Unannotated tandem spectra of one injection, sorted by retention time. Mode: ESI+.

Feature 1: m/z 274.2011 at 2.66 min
99.043 = 25
104.053 = 23
126.060 = 22
137.065 = 26
137.097 = 25
157.068 = 39
165.050 = 25
215.070 = 24
215.133 = 100
233.074 = 25
233.131 = 24
246.062 = 24
249.054 = 29
253.078 = 22

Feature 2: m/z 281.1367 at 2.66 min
127.069 = 31
162.138 = 31
201.038 = 45
204.083 = 42
217.061 = 31
245.125 = 40
247.134 = 35
259.056 = 57
263.224 = 54
265.144 = 85
265.247 = 53
266.139 = 56
279.121 = 100
279.159 = 46

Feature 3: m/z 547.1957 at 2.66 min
127.044 = 3
145.109 = 3
221.046 = 3
233.083 = 11
277.071 = 3
307.085 = 2
308.095 = 2
337.106 = 100
338.113 = 30
371.158 = 4
451.963 = 3
481.259 = 7
502.979 = 2
527.479 = 2

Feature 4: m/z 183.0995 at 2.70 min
97.062 = 7
107.076 = 9
123.046 = 5
139.126 = 3
142.969 = 7
154.076 = 5
155.071 = 7
159.969 = 18
164.071 = 4
167.111 = 11
181.066 = 11
183.097 = 100

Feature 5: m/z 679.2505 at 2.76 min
181.054 = 3
313.097 = 3
337.104 = 43
338.109 = 9
339.092 = 3
339.152 = 2
365.060 = 6
365.136 = 100
366.142 = 26
367.110 = 3
367.162 = 7
368.179 = 2
410.692 = 2
441.152 = 2

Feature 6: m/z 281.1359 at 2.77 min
105.034 = 6
121.033 = 3
122.055 = 3
125.093 = 3
165.087 = 9
166.125 = 4
183.096 = 3
213.187 = 3
246.139 = 3
247.127 = 5
263.241 = 3
264.045 = 3
265.223 = 4
281.135 = 100

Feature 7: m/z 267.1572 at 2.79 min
95.056 = 1
141.095 = 2
159.082 = 2
187.079 = 2
217.095 = 1
231.145 = 2
243.051 = 1
249.065 = 3
249.111 = 34
250.088 = 2
250.119 = 6
265.108 = 2
265.145 = 4
267.156 = 100

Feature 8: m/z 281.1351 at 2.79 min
97.098 = 8
124.082 = 8
157.127 = 10
181.175 = 11
189.091 = 8
195.141 = 8
247.100 = 7
247.154 = 8
251.082 = 7
264.142 = 10
265.064 = 10
265.150 = 14
279.036 = 9
281.135 = 100

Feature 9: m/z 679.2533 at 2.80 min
210.165 = 2
291.092 = 2
323.149 = 2
337.036 = 4
337.105 = 55
338.111 = 11
339.121 = 7
339.179 = 3
365.029 = 3
365.051 = 3
365.137 = 100
366.137 = 22
367.127 = 6
367.157 = 2

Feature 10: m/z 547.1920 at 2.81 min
209.169 = 2
233.079 = 13
234.087 = 4
291.113 = 2
295.077 = 2
296.988 = 2
307.109 = 2
335.147 = 3
337.105 = 100
338.109 = 22
340.097 = 2
365.134 = 2
545.203 = 2
547.187 = 2

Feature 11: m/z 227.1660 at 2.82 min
95.026 = 24
105.035 = 21
121.098 = 26
149.045 = 24
151.115 = 29
165.080 = 27
165.120 = 21
193.163 = 21
209.128 = 41
209.154 = 100
210.157 = 33
211.090 = 39
211.128 = 27
217.032 = 28

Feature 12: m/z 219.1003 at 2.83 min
103.077 = 10
105.033 = 22
113.093 = 9
140.021 = 13
156.083 = 10
157.053 = 15
173.099 = 49
173.117 = 75
191.814 = 12
201.045 = 9
207.040 = 11
213.948 = 11
217.089 = 10
219.099 = 100

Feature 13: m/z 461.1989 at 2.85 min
181.047 = 43
213.008 = 25
233.079 = 100
234.087 = 20
239.052 = 20
241.091 = 29
241.107 = 33
249.102 = 37
251.082 = 24
251.119 = 92
261.106 = 26
270.133 = 21
445.185 = 20
445.208 = 21

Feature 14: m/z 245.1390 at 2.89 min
124.093 = 39
125.094 = 63
126.101 = 35
137.097 = 21
168.120 = 21
171.106 = 54
185.086 = 21
189.111 = 100
193.075 = 29
215.066 = 23
217.084 = 23
227.118 = 29
227.170 = 35
237.035 = 24

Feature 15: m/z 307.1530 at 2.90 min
107.047 = 7
143.024 = 8
160.984 = 8
179.078 = 8
199.039 = 8
222.869 = 8
231.154 = 8
246.053 = 8
277.157 = 8
280.163 = 10
289.144 = 8
291.168 = 8
305.145 = 13
307.149 = 100

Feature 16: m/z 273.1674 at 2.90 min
163.071 = 82
169.083 = 52
177.093 = 49
200.043 = 37
220.100 = 32
225.149 = 27
236.076 = 36
237.096 = 40
237.146 = 43
247.074 = 44
254.129 = 60
257.137 = 100
260.110 = 34

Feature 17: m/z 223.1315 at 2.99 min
101.059 = 5
123.050 = 4
127.064 = 4
162.035 = 2
163.115 = 7
190.031 = 4
201.076 = 5
202.044 = 5
206.063 = 4
207.025 = 6
207.124 = 4
213.080 = 4
223.129 = 100

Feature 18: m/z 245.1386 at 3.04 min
93.068 = 20
130.946 = 14
149.057 = 15
185.076 = 14
190.143 = 14
198.182 = 100
206.123 = 17
209.140 = 14
223.238 = 25
225.099 = 15
226.133 = 18
227.044 = 15
227.124 = 42
228.101 = 17

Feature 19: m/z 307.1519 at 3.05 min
105.033 = 2
160.041 = 2
163.075 = 3
203.056 = 2
232.072 = 2
262.100 = 3
280.099 = 2
286.053 = 2
288.151 = 2
289.133 = 3
289.154 = 2
291.160 = 2
305.137 = 4
307.150 = 100

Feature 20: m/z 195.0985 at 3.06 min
91.049 = 9
101.061 = 8
149.029 = 5
151.115 = 10
168.099 = 9
178.121 = 9
195.096 = 100

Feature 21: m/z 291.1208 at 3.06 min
95.043 = 5
105.027 = 5
109.104 = 5
123.073 = 5
137.102 = 6
166.127 = 4
197.028 = 6
211.136 = 7
227.066 = 5
233.161 = 6
255.136 = 4
269.043 = 5
279.017 = 6
291.118 = 100

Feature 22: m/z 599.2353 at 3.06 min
181.050 = 100
199.065 = 14
235.094 = 10
257.140 = 12
265.105 = 19
283.097 = 9
283.143 = 14
337.108 = 11
339.140 = 8
340.120 = 8
343.105 = 41
344.095 = 9
365.145 = 15
597.227 = 10

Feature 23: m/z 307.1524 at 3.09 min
125.100 = 2
145.051 = 1
155.013 = 1
166.060 = 2
192.104 = 1
245.140 = 2
260.131 = 1
263.079 = 2
265.121 = 1
287.156 = 1
289.135 = 2
291.083 = 2
305.136 = 11
307.151 = 100

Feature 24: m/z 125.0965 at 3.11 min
97.020 = 14
107.090 = 18
125.093 = 100

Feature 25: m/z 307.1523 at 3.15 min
95.069 = 3
95.085 = 2
136.068 = 2
151.010 = 3
163.087 = 4
163.114 = 2
203.094 = 2
209.046 = 2
267.014 = 2
288.164 = 2
290.137 = 3
291.133 = 5
305.136 = 2
307.150 = 100

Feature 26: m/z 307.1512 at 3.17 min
99.088 = 2
125.095 = 2
127.044 = 3
145.047 = 4
151.075 = 2
243.061 = 2
255.058 = 3
289.136 = 5
291.139 = 2
291.166 = 4
295.121 = 2
305.051 = 2
305.141 = 2
307.151 = 100

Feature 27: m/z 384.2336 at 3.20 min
89.056 = 44
117.085 = 39
133.088 = 100
163.072 = 33
177.112 = 82
183.048 = 31
185.110 = 58
209.099 = 28
211.106 = 31
211.137 = 27
221.120 = 33
221.163 = 27
241.144 = 40
382.169 = 37

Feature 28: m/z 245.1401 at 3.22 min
85.061 = 100
117.091 = 27
172.075 = 42
184.148 = 48
214.991 = 55
219.067 = 93
227.102 = 69
228.743 = 24

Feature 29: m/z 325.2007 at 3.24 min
113.062 = 7
121.094 = 9
151.074 = 8
165.058 = 7
181.043 = 10
191.075 = 9
203.066 = 7
283.019 = 8
285.067 = 14
309.163 = 10
309.194 = 9
323.123 = 9
323.182 = 16
325.198 = 100

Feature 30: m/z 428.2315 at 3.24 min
180.049 = 24
187.027 = 22
199.096 = 26
232.976 = 22
233.044 = 35
233.071 = 83
245.144 = 30
246.078 = 27
273.078 = 42
283.029 = 28
292.024 = 27
328.175 = 24
357.121 = 28
428.236 = 100

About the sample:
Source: Homo sapiens
Acquired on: maXis
Study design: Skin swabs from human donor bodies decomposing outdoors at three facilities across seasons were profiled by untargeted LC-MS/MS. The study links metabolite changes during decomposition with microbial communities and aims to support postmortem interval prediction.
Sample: clinical group: deceased; method: reverse phase C18, positive ESI, maXis II; material: skin swab; extract: 80% methanol; treatment: decomposition of donor body outdoors
Dataset: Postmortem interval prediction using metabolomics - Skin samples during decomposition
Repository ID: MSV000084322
